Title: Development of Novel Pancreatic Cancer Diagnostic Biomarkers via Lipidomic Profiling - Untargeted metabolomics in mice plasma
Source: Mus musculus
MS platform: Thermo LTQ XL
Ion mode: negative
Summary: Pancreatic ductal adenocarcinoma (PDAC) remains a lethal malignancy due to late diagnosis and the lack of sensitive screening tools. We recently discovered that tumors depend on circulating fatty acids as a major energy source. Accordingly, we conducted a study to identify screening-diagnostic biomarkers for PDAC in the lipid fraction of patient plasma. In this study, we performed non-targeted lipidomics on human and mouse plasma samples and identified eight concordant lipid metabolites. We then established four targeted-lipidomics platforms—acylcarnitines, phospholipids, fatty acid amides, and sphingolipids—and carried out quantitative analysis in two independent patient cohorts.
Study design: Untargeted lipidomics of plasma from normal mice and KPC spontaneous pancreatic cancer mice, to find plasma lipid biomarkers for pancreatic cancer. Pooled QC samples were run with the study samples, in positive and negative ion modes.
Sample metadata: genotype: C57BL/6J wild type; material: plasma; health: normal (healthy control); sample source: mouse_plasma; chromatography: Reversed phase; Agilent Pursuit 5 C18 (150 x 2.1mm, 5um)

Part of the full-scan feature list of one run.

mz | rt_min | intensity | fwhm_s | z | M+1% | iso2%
169.0 | 4.00 | 8.3e4 | 7 | - | - | -
591.3 | 4.00 | 9.8e4 | 2 | - | - | -
215.0 | 4.00 | 7.6e4 | 7 | - | - | -
566.3 | 4.02 | 7.5e5 | 4 | 1 | 29 | -
319.2 | 4.02 | 1.4e5 | 3 | - | - | -
335.2 | 4.05 | 4.5e5 | 4 | - | - | -
478.3 | 4.06 | 2.1e5 | 3 | - | - | -
540.3 | 4.07 | 5.8e6 | 6 | 1 | 28 | 4
480.3 | 4.07 | 5.7e5 | 6 | 1 | 24 | -
376.3 | 4.08 | 4.5e5 | 6 | - | - | -
377.3 | 4.09 | 6.1e5 | 5 | - | - | -
255.2 | 4.09 | 4.8e5 | 5 | - | - | -
452.3 | 4.10 | 3.4e6 | 4 | 1 | 21 | -
511.3 | 4.10 | 3.5e5 | 6 | - | - | -
417.2 | 4.10 | 3.3e5 | 5 | - | - | -
530.3 | 4.10 | 1.9e5 | 6 | - | - | -
254.2 | 4.10 | 1.7e5 | 3 | - | - | -
391.2 | 4.10 | 1.5e5 | 4 | - | - | -
433.3 | 4.10 | 2.8e5 | 4 | - | - | -
298.2 | 4.10 | 2.3e5 | 4 | - | - | -
299.3 | 4.11 | 4.0e5 | 5 | - | - | -
285.2 | 4.11 | 2.8e5 | 5 | - | - | -
297.2 | 4.13 | 3.4e5 | 5 | - | - | -
566.3 | 4.16 | 2.6e6 | 5 | 1 | 28 | 5
173.0 | 4.16 | 1.8e5 | 14 | - | - | -
506.3 | 4.17 | 1.9e5 | 4 | - | - | -
281.2 | 4.17 | 1.6e5 | 4 | - | - | -
478.3 | 4.18 | 7.3e5 | 4 | 1 | 24 | -
556.3 | 4.18 | 1.1e5 | 4 | - | - | -
465.3 | 4.21 | 2.1e6 | 7 | 1 | 30 | -
271.2 | 4.21 | 1.1e6 | 3 | 1 | 18 | -
377.3 | 4.22 | 3.8e5 | 4 | - | - | -
298.2 | 4.23 | 7.3e5 | 4 | - | - | -
433.3 | 4.23 | 6.9e5 | 5 | 1 | 27 | -
493.4 | 4.26 | 1.8e5 | 3 | - | - | -
479.3 | 4.27 | 1.2e5 | 6 | - | - | -
173.0 | 4.30 | 9.0e4 | 2 | - | - | -
447.3 | 4.32 | 2.6e6 | 5 | 1 | 29 | -
312.3 | 4.32 | 2.4e6 | 5 | 1 | 18 | -
268.2 | 4.32 | 1.2e6 | 5 | 1 | 18 | -
554.3 | 4.32 | 2.3e5 | 5 | - | - | -
297.2 | 4.32 | 1.6e5 | 5 | - | - | -
253.2 | 4.35 | 1.6e5 | 4 | - | - | -
113.0 | 4.36 | 3.9e5 | 11 | - | - | -
249.0 | 4.36 | 1.1e5 | 2 | - | - | -
526.3 | 4.37 | 1.5e5 | 3 | - | - | -
313.3 | 4.40 | 3.3e5 | 14 | - | - | -
395.2 | 4.40 | 1.3e5 | 2 | - | - | -
327.2 | 4.41 | 2.3e6 | 3 | 1 | 22 | -
191.0 | 4.42 | 6.4e5 | 4 | - | - | -
745.6 | 4.42 | 2.1e5 | 6 | - | - | -
569.4 | 4.42 | 2.0e5 | 4 | - | - | -
735.6 | 4.42 | 1.0e5 | 4 | - | - | -
669.6 | 4.43 | 3.3e5 | 8 | 1 | 41 | -
659.5 | 4.43 | 2.2e5 | 5 | - | - | -
169.0 | 4.45 | 1.0e5 | 14 | - | - | -
303.2 | 4.46 | 3.9e5 | 4 | - | - | -
363.2 | 4.48 | 1.0e6 | 2 | - | - | -
349.3 | 4.48 | 1.0e6 | 3 | - | - | -
351.3 | 4.48 | 3.2e5 | 3 | - | - | -
383.2 | 4.49 | 2.6e5 | 2 | - | - | -
347.3 | 4.50 | 2.2e6 | 3 | 1 | 23 | -
363.2 | 4.51 | 4.0e6 | 4 | 1 | 22 | -
299.3 | 4.51 | 6.5e5 | 4 | - | - | -
389.2 | 4.52 | 2.6e5 | 7 | - | - | -
279.2 | 4.53 | 1.4e6 | 4 | 1 | 19 | -
461.3 | 4.54 | 8.2e5 | 4 | - | - | -
326.3 | 4.54 | 7.5e5 | 4 | - | - | -
282.2 | 4.54 | 3.7e5 | 5 | - | - | -
405.3 | 4.54 | 3.1e5 | 3 | - | - | -
480.3 | 4.55 | 1.6e6 | 4 | 1 | 25 | -
283.3 | 4.55 | 2.3e5 | 3 | - | - | -
374.2 | 4.56 | 6.9e5 | 8 | 1 | 24 | -
568.4 | 4.58 | 1.3e6 | 8 | 1 | 31 | -
205.0 | 4.59 | 1.9e5 | 3 | - | - | -
173.0 | 4.59 | 1.8e5 | 5 | - | - | -
215.0 | 4.63 | 7.2e4 | 4 | - | - | -
330.2 | 4.64 | 2.8e5 | 3 | - | - | -
169.0 | 4.64 | 7.8e4 | 7 | - | - | -
465.3 | 4.64 | 7.4e4 | 3 | - | - | -
326.3 | 4.68 | 3.4e6 | 4 | 1 | 21 | -
461.3 | 4.68 | 3.4e6 | 4 | 1 | 28 | 4
299.3 | 4.70 | 2.8e5 | 5 | - | - | -
113.0 | 4.73 | 2.5e5 | 7 | - | - | -
459.3 | 4.74 | 4.4e5 | 4 | - | - | -
361.3 | 4.74 | 2.7e5 | 3 | - | - | -
377.3 | 4.75 | 4.9e5 | 3 | - | - | -
255.2 | 4.75 | 4.5e5 | 3 | - | - | -
355.3 | 4.76 | 2.3e5 | 11 | - | - | -
475.3 | 4.77 | 2.5e7 | 4 | 1 | 30 | 4
296.3 | 4.77 | 8.3e6 | 4 | 1 | 19 | -
327.3 | 4.77 | 2.4e5 | 4 | - | - | -
340.3 | 4.78 | 1.6e7 | 4 | 1 | 21 | -
431.3 | 4.78 | 4.5e5 | 3 | - | - | -
342.3 | 4.82 | 5.7e5 | 7 | - | - | -
146.0 | 4.83 | 4.1e5 | 7 | - | - | -
857.5 | 4.84 | 1.6e6 | 6 | 1 | 47 | -
833.5 | 4.84 | 7.2e5 | 5 | 1 | 56 | -
465.3 | 4.84 | 6.8e5 | 7 | - | - | -
115.3 | 4.84 | 5.0e5 | 6 | - | - | -
883.5 | 4.84 | 4.2e5 | 6 | - | - | -
77.2 | 4.84 | 3.4e5 | 7 | - | - | -
93.4 | 4.84 | 3.3e5 | 7 | - | - | -
115.3 | 4.84 | 3.2e5 | 6 | - | - | -
115.3 | 4.84 | 3.0e5 | 8 | - | - | -
77.2 | 4.84 | 2.8e5 | 5 | - | - | -
77.2 | 4.84 | 2.7e5 | 7 | - | - | -
106.1 | 4.84 | 2.5e5 | 6 | - | - | -
404.3 | 4.86 | 2.5e5 | 5 | - | - | -
355.3 | 4.88 | 2.0e5 | 4 | - | - | -
191.0 | 4.89 | 2.7e5 | 2 | - | - | -
327.3 | 4.89 | 1.9e5 | 4 | - | - | -
859.5 | 4.91 | 2.5e5 | 10 | - | - | -
341.3 | 4.92 | 2.1e5 | 2 | - | - | -
369.3 | 4.92 | 1.9e5 | 4 | - | - | -
395.3 | 4.94 | 2.5e5 | 2 | - | - | -
411.3 | 4.97 | 2.0e6 | 4 | 1 | 24 | -
375.3 | 4.97 | 1.4e6 | 5 | 1 | 22 | -
377.3 | 4.97 | 1.1e6 | 6 | 1 | 22 | -
413.3 | 4.97 | 7.4e5 | 4 | - | - | -
379.3 | 4.97 | 3.9e5 | 6 | - | - | -
391.3 | 4.98 | 4.1e6 | 5 | 1 | 26 | -
427.3 | 4.98 | 4.1e5 | 5 | - | - | -
897.5 | 4.99 | 4.8e5 | 4 | 1 | 53 | -
489.3 | 5.00 | 1.6e6 | 4 | 1 | 29 | -
354.3 | 5.01 | 1.2e6 | 4 | 1 | 20 | -
310.3 | 5.01 | 5.5e5 | 9 | - | - | -
146.0 | 5.01 | 2.0e5 | 4 | - | - | -
873.5 | 5.03 | 3.7e5 | 6 | 1 | 51 | -
402.3 | 5.04 | 1.9e5 | 4 | - | - | -
417.3 | 5.07 | 1.3e5 | 2 | - | - | -
849.5 | 5.09 | 2.8e5 | 5 | 1 | 53 | -
169.0 | 5.09 | 9.9e4 | 3 | - | - | -
899.5 | 5.10 | 2.1e5 | 6 | - | - | -
115.3 | 5.11 | 2.9e5 | 8 | - | - | -
115.3 | 5.12 | 1.9e5 | 5 | - | - | -
77.2 | 5.12 | 1.7e5 | 6 | - | - | -
93.4 | 5.12 | 1.3e5 | 5 | - | - | -
885.5 | 5.14 | 1.4e6 | 9 | 1 | 47 | 14
489.3 | 5.18 | 1.1e6 | 5 | 1 | 28 | -
354.3 | 5.18 | 7.1e5 | 5 | 1 | 25 | -
861.5 | 5.18 | 2.2e5 | 6 | - | - | -
115.3 | 5.19 | 3.7e5 | 15 | - | - | -
146.0 | 5.19 | 3.1e5 | 10 | - | - | -
77.2 | 5.19 | 2.7e5 | 16 | - | - | -
465.3 | 5.19 | 2.5e5 | 14 | - | - | -
93.4 | 5.19 | 2.4e5 | 21 | - | - | -
77.2 | 5.19 | 2.1e5 | 12 | - | - | -
146.0 | 5.19 | 1.7e5 | 4 | - | - | -
875.5 | 5.19 | 1.4e5 | 3 | - | - | -
503.3 | 5.26 | 1.1e7 | 5 | 1 | 31 | 5
459.3 | 5.26 | 1.7e5 | 3 | - | - | -
368.3 | 5.28 | 8.0e6 | 5 | 1 | 25 | -
324.3 | 5.28 | 3.4e6 | 6 | 1 | 21 | -
505.3 | 5.32 | 8.2e5 | 4 | 1 | 30 | -
370.3 | 5.32 | 6.8e5 | 4 | - | - | -
465.3 | 5.32 | 2.2e5 | 8 | - | - | -
402.3 | 5.33 | 2.4e5 | 3 | - | - | -
887.6 | 5.33 | 1.9e5 | 7 | - | - | -
353.3 | 5.35 | 2.6e5 | 3 | - | - | -
321.3 | 5.35 | 1.8e5 | 6 | - | - | -
115.3 | 5.36 | 4.6e5 | 6 | - | - | -
146.0 | 5.36 | 3.7e5 | 15 | - | - | -
93.4 | 5.36 | 2.9e5 | 4 | - | - | -
115.4 | 5.36 | 2.8e5 | 5 | - | - | -
106.1 | 5.36 | 2.8e5 | 9 | - | - | -
77.2 | 5.36 | 2.5e5 | 3 | - | - | -
101.0 | 5.36 | 1.8e5 | 4 | - | - | -
925.5 | 5.38 | 1.1e5 | 3 | - | - | -
383.3 | 5.38 | 1.3e5 | 4 | - | - | -
169.0 | 5.41 | 1.0e5 | 2 | - | - | -
338.3 | 5.43 | 2.2e5 | 3 | - | - | -
473.3 | 5.43 | 2.0e5 | 3 | - | - | -
901.5 | 5.46 | 5.9e5 | 6 | 1 | 61 | -
146.0 | 5.46 | 2.8e5 | 9 | - | - | -
115.3 | 5.47 | 4.4e5 | 5 | - | - | -
77.2 | 5.47 | 3.2e5 | 4 | - | - | -
115.4 | 5.47 | 2.8e5 | 7 | - | - | -
77.2 | 5.47 | 2.6e5 | 3 | - | - | -
877.5 | 5.47 | 3.6e5 | 5 | - | - | -
503.3 | 5.50 | 9.5e5 | 4 | 1 | 33 | -
368.3 | 5.50 | 6.8e5 | 4 | - | - | -
459.3 | 5.50 | 2.5e5 | 3 | - | - | -
455.3 | 5.51 | 1.1e6 | 5 | 1 | 26 | -
457.3 | 5.51 | 3.5e5 | 4 | - | - | -
337.3 | 5.51 | 2.4e5 | 5 | - | - | -
419.3 | 5.52 | 8.7e6 | 5 | 1 | 28 | 4
439.3 | 5.52 | 2.9e6 | 5 | 1 | 27 | -
441.3 | 5.52 | 1.1e6 | 4 | 1 | 24 | -
403.3 | 5.52 | 2.0e6 | 5 | 1 | 25 | -
352.3 | 5.54 | 4.3e5 | 7 | - | - | -
487.3 | 5.55 | 3.9e5 | 8 | - | - | -
386.3 | 5.57 | 1.5e5 | 3 | - | - | -
449.3 | 5.61 | 4.9e5 | 4 | 1 | 27 | -
115.4 | 5.61 | 1.2e5 | 13 | - | - | -
77.2 | 5.61 | 7.2e4 | 6 | - | - | -
93.4 | 5.62 | 7.3e4 | 11 | - | - | -
169.0 | 5.62 | 1.2e5 | 56 | - | - | -
481.3 | 5.63 | 1.7e5 | 4 | - | - | -
445.3 | 5.64 | 2.3e6 | 4 | 1 | 28 | 4
425.4 | 5.64 | 8.4e4 | 28 | - | - | -
369.3 | 5.66 | 1.2e5 | 11 | - | - | -
397.4 | 5.66 | 1.1e5 | 33 | - | - | -
411.4 | 5.66 | 1.0e5 | 30 | - | - | -
433.3 | 5.70 | 3.6e5 | 5 | 1 | 25 | -
469.3 | 5.70 | 8.7e4 | 3 | - | - | -
383.4 | 5.72 | 1.3e5 | 15 | - | - | -
885.5 | 5.73 | 1.1e5 | 13 | - | - | -
352.3 | 5.77 | 1.9e6 | 5 | 1 | 22 | -
487.3 | 5.77 | 1.2e6 | 5 | 1 | 31 | -
355.3 | 5.77 | 7.5e4 | 5 | - | - | -
115.4 | 5.78 | 1.0e5 | 33 | - | - | -
146.0 | 5.78 | 8.7e4 | 13 | - | - | -
473.3 | 5.81 | 7.0e5 | 4 | 1 | 26 | -
338.3 | 5.81 | 1.1e6 | 4 | 1 | 22 | -
531.4 | 5.81 | 2.0e5 | 4 | - | - | -
396.3 | 5.81 | 1.8e5 | 5 | - | - | -
433.3 | 5.81 | 7.2e4 | 3 | - | - | -
324.3 | 5.82 | 1.3e5 | 5 | - | - | -
567.4 | 5.83 | 6.7e4 | 2 | - | - | -
93.4 | 5.87 | 6.8e4 | 9 | - | - | -
439.4 | 5.87 | 6.1e4 | 14 | - | - | -
106.1 | 5.87 | 5.5e4 | 6 | - | - | -
250.1 | 5.88 | 5.0e4 | 4 | - | - | -
313.3 | 5.88 | 4.9e4 | 5 | - | - | -
719.6 | 5.94 | 2.6e5 | 5 | 1 | 44 | 25
398.3 | 5.94 | 2.0e5 | 5 | - | - | -
729.6 | 5.95 | 1.7e5 | 6 | 1 | 51 | -
533.3 | 5.95 | 1.2e5 | 5 | - | - | -
115.4 | 5.95 | 7.3e4 | 10 | - | - | -
778.6 | 5.95 | 6.4e4 | 4 | - | - | -
243.2 | 5.96 | 4.6e4 | 6 | - | - | -
709.6 | 5.97 | 4.9e4 | 3 | - | - | -
699.6 | 5.98 | 9.8e4 | 5 | - | - | -
139.0 | 5.99 | 5.1e4 | 13 | - | - | -
313.3 | 6.00 | 4.3e4 | 3 | - | - | -
285.2 | 6.01 | 5.2e4 | 12 | - | - | -
501.3 | 6.03 | 4.2e5 | 6 | 1 | 30 | -
366.3 | 6.05 | 5.4e5 | 6 | 1 | 22 | -
414.3 | 6.06 | 3.3e5 | 5 | 1 | 29 | -
549.3 | 6.06 | 1.9e5 | 5 | 1 | 35 | -
113.0 | 6.06 | 1.5e5 | 33 | - | - | -
370.3 | 6.06 | 1.0e5 | 5 | - | - | -
643.6 | 6.07 | 2.3e5 | 5 | 1 | 41 | -
645.5 | 6.07 | 7.5e4 | 3 | - | - | -
653.6 | 6.08 | 2.3e5 | 5 | 1 | 41 | -
257.2 | 6.11 | 5.0e4 | 15 | - | - | -
467.3 | 6.13 | 5.6e4 | 11 | - | - | -
447.3 | 6.14 | 7.5e4 | 4 | - | - | -
380.4 | 6.15 | 1.3e6 | 5 | 1 | 26 | -
515.4 | 6.15 | 8.1e5 | 5 | 1 | 32 | -
398.3 | 6.15 | 4.8e5 | 4 | 1 | 23 | -
533.3 | 6.15 | 2.1e5 | 5 | 1 | 32 | -
745.5 | 6.18 | 7.7e4 | 6 | - | - | -
414.3 | 6.18 | 3.5e5 | 6 | 1 | 31 | -
549.3 | 6.18 | 2.0e5 | 6 | 1 | 31 | -
370.3 | 6.18 | 1.3e5 | 5 | - | - | -
366.3 | 6.27 | 4.0e5 | 5 | 1 | 24 | -
501.3 | 6.27 | 3.3e5 | 6 | 1 | 32 | -
173.0 | 6.28 | 2.0e5 | 42 | - | - | -
173.1 | 6.29 | 3.7e4 | 10 | - | - | -
313.3 | 6.30 | 2.6e4 | 6 | - | - | -
397.4 | 6.33 | 3.4e4 | 6 | - | - | -
411.4 | 6.34 | 4.1e4 | 8 | - | - | -
229.2 | 6.34 | 3.8e4 | 6 | - | - | -
257.2 | 6.34 | 3.3e4 | 8 | - | - | -
824.5 | 6.35 | 4.1e4 | 5 | - | - | -
471.4 | 6.43 | 4.7e4 | 4 | - | - | -
380.4 | 6.44 | 2.1e6 | 6 | 1 | 26 | 3
515.4 | 6.44 | 1.4e6 | 6 | 1 | 34 | 5
336.4 | 6.44 | 6.0e4 | 5 | - | - | -
115.3 | 6.44 | 6.0e4 | 17 | - | - | -
115.4 | 6.44 | 3.8e4 | 9 | - | - | -
93.4 | 6.44 | 3.7e4 | 15 | - | - | -
106.1 | 6.44 | 3.6e4 | 24 | - | - | -
77.2 | 6.44 | 3.4e4 | 12 | - | - | -
800.5 | 6.47 | 8.5e4 | 7 | 1 | 44 | -
744.6 | 6.48 | 4.0e4 | 4 | - | - | -
207.0 | 6.51 | 2.3e4 | 3 | - | - | -
138.0 | 6.52 | 2.5e4 | 13 | - | - | -
850.6 | 6.55 | 3.1e4 | 3 | - | - | -
173.1 | 6.58 | 3.0e4 | 11 | - | - | -
285.2 | 6.58 | 2.3e4 | 4 | - | - | -
113.0 | 6.60 | 2.8e4 | 11 | - | - | -
229.1 | 6.60 | 2.0e4 | 5 | - | - | -
171.0 | 6.60 | 1.7e4 | 3 | - | - | -
257.2 | 6.61 | 2.0e4 | 15 | - | - | -
207.0 | 6.63 | 3.5e4 | 8 | - | - | -
826.6 | 6.64 | 6.4e4 | 5 | 1 | 49 | -
115.3 | 6.64 | 3.7e4 | 18 | - | - | -
77.2 | 6.65 | 2.5e4 | 9 | - | - | -
93.4 | 6.65 | 2.4e4 | 14 | - | - | -
187.0 | 6.66 | 1.1e5 | 33 | - | - | -
250.1 | 6.66 | 8.0e4 | 57 | - | - | -
175.0 | 6.67 | 9.3e4 | 20 | - | - | -
115.4 | 6.67 | 3.6e4 | 16 | - | - | -
193.0 | 6.67 | 3.4e4 | 16 | - | - | -
271.2 | 6.67 | 2.2e4 | 11 | - | - | -
160.9 | 6.73 | 2.8e4 | 18 | - | - | -
285.2 | 6.73 | 2.2e4 | 6 | - | - | -
747.6 | 6.74 | 8.9e4 | 5 | 1 | 40 | -
313.3 | 6.75 | 1.6e4 | 6 | - | - | -
77.2 | 6.76 | 1.8e4 | 7 | - | - | -
171.0 | 6.76 | 1.8e4 | 32 | - | - | -
669.6 | 6.76 | 1.6e4 | 3 | - | - | -
850.6 | 6.79 | 5.0e4 | 8 | 1 | 58 | -
103.0 | 6.84 | 1.9e5 | 18 | - | - | -
513.3 | 6.84 | 3.6e4 | 4 | - | - | -
138.0 | 6.84 | 2.3e4 | 19 | - | - | -
153.0 | 6.84 | 2.3e4 | 6 | - | - | -
327.2 | 6.86 | 2.2e4 | 3 | - | - | -
762.5 | 6.87 | 1.1e5 | 5 | 1 | 43 | -
356.3 | 6.91 | 3.4e4 | 5 | - | - | -
582.5 | 6.94 | 8.0e4 | 7 | 1 | 32 | -
111.0 | 6.94 | 5.0e4 | 10 | - | - | -
153.0 | 6.94 | 1.8e4 | 9 | - | - | -
826.6 | 6.95 | 6.0e4 | 8 | 1 | 46 | -
138.0 | 6.99 | 1.4e4 | 5 | - | - | -
738.5 | 7.01 | 6.0e4 | 5 | 1 | 45 | -
303.2 | 7.01 | 1.6e4 | 9 | - | - | -
804.6 | 7.07 | 1.1e4 | 4 | - | - | -
802.6 | 7.13 | 9.4e4 | 12 | 1 | 40 | -
764.5 | 7.13 | 5.0e4 | 7 | 1 | 45 | -
271.2 | 7.13 | 1.2e4 | 6 | - | - | -
714.5 | 7.14 | 6.5e4 | 7 | 1 | 45 | -
279.2 | 7.17 | 1.7e4 | 4 | - | - | -
106.1 | 7.18 | 1.5e4 | 7 | - | - | -
747.5 | 7.21 | 2.5e4 | 6 | - | - | -
187.0 | 7.25 | 1.2e5 | 6 | - | - | -
207.0 | 7.25 | 4.4e4 | 4 | - | - | -
175.0 | 7.26 | 1.2e5 | 6 | - | - | -
173.0 | 7.28 | 3.7e5 | 7 | - | - | -
193.0 | 7.28 | 6.6e4 | 4 | - | - | -
746.5 | 7.30 | 9.2e4 | 8 | - | - | -
138.0 | 7.30 | 6.8e4 | 3 | - | - | -
113.0 | 7.34 | 1.7e5 | 4 | - | - | -
243.2 | 7.34 | 9.0e4 | 5 | - | - | -
521.3 | 7.35 | 4.1e5 | 8 | 1 | 29 | -
469.3 | 7.39 | 1.2e6 | 7 | 1 | 28 | -
722.5 | 7.39 | 9.0e5 | 5 | 1 | 44 | -
495.3 | 7.39 | 7.4e5 | 9 | 1 | 28 | -
772.5 | 7.39 | 1.8e5 | 6 | - | - | -
77.2 | 7.39 | 1.6e5 | 5 | - | - | -
313.3 | 7.39 | 1.5e5 | 11 | - | - | -
115.3 | 7.39 | 1.5e5 | 10 | - | - | -
285.2 | 7.39 | 1.5e5 | 11 | - | - | -
215.0 | 7.39 | 1.5e5 | 10 | - | - | -
439.4 | 7.39 | 1.4e5 | 10 | - | - | -
327.3 | 7.39 | 1.4e5 | 11 | - | - | -
271.2 | 7.39 | 1.4e5 | 11 | - | - | -
355.3 | 7.39 | 1.3e5 | 6 | - | - | -
764.5 | 7.40 | 2.0e5 | 4 | - | - | -
299.3 | 7.41 | 1.8e5 | 11 | - | - | -
515.4 | 7.41 | 1.5e5 | 4 | - | - | -
341.3 | 7.41 | 1.4e5 | 10 | - | - | -
453.4 | 7.41 | 1.3e5 | 10 | - | - | -
103.0 | 7.41 | 2.1e5 | 16 | - | - | -
740.5 | 7.41 | 2.0e5 | 7 | - | - | -
748.5 | 7.43 | 3.9e5 | 4 | 1 | 39 | -
146.0 | 7.43 | 2.1e5 | 6 | - | - | -
93.4 | 7.43 | 1.6e5 | 8 | - | - | -
77.2 | 7.43 | 1.4e5 | 4 | - | - | -
160.9 | 7.45 | 8.0e4 | 5 | - | - | -
828.6 | 7.48 | 4.6e4 | 7 | - | - | -
229.1 | 7.49 | 3.7e4 | 12 | - | - | -
113.0 | 7.54 | 7.0e4 | 10 | - | - | -
229.2 | 7.54 | 2.8e4 | 7 | - | - | -
187.1 | 7.54 | 2.6e4 | 6 | - | - | -
173.1 | 7.56 | 3.6e4 | 10 | - | - | -
77.2 | 7.57 | 2.0e4 | 6 | - | - | -
669.6 | 7.58 | 2.1e4 | 8 | - | - | -
816.6 | 7.60 | 3.4e4 | 5 | - | - | -
138.0 | 7.61 | 2.4e4 | 40 | - | - | -
778.6 | 7.66 | 3.3e4 | 4 | - | - | -
207.0 | 7.67 | 3.2e4 | 4 | - | - | -
804.6 | 7.73 | 8.5e4 | 12 | 1 | 45 | -
790.5 | 7.77 | 2.0e4 | 7 | - | - | -
103.0 | 7.85 | 1.7e5 | 33 | - | - | -
572.4 | 7.94 | 2.8e4 | 5 | - | - | -
171.0 | 7.94 | 1.6e4 | 29 | - | - | -
766.5 | 7.95 | 6.7e4 | 7 | 1 | 42 | -
854.6 | 7.95 | 4.8e4 | 9 | 1 | 51 | -
115.4 | 7.96 | 2.3e4 | 8 | - | - | -
93.4 | 7.96 | 1.8e4 | 20 | - | - | -
77.2 | 7.96 | 1.6e4 | 21 | - | - | -
115.4 | 7.98 | 2.6e4 | 24 | - | - | -
495.3 | 7.98 | 2.6e4 | 14 | - | - | -
160.9 | 7.98 | 2.1e4 | 6 | - | - | -
742.5 | 8.13 | 3.6e4 | 9 | - | - | -
187.0 | 8.18 | 1.3e5 | 7 | - | - | -
207.0 | 8.18 | 4.6e4 | 6 | - | - | -
175.0 | 8.19 | 1.1e5 | 7 | - | - | -
145.0 | 8.19 | 2.3e4 | 4 | - | - | -
153.0 | 8.19 | 2.2e4 | 33 | - | - | -
830.6 | 8.20 | 9.3e4 | 20 | 1 | 48 | -
160.9 | 8.22 | 4.1e4 | 23 | - | - | -
201.0 | 8.24 | 2.8e4 | 7 | - | - | -
669.6 | 8.26 | 2.5e4 | 13 | - | - | -
138.0 | 8.26 | 2.5e4 | 23 | - | - | -
157.0 | 8.34 | 3.9e4 | 9 | - | - | -
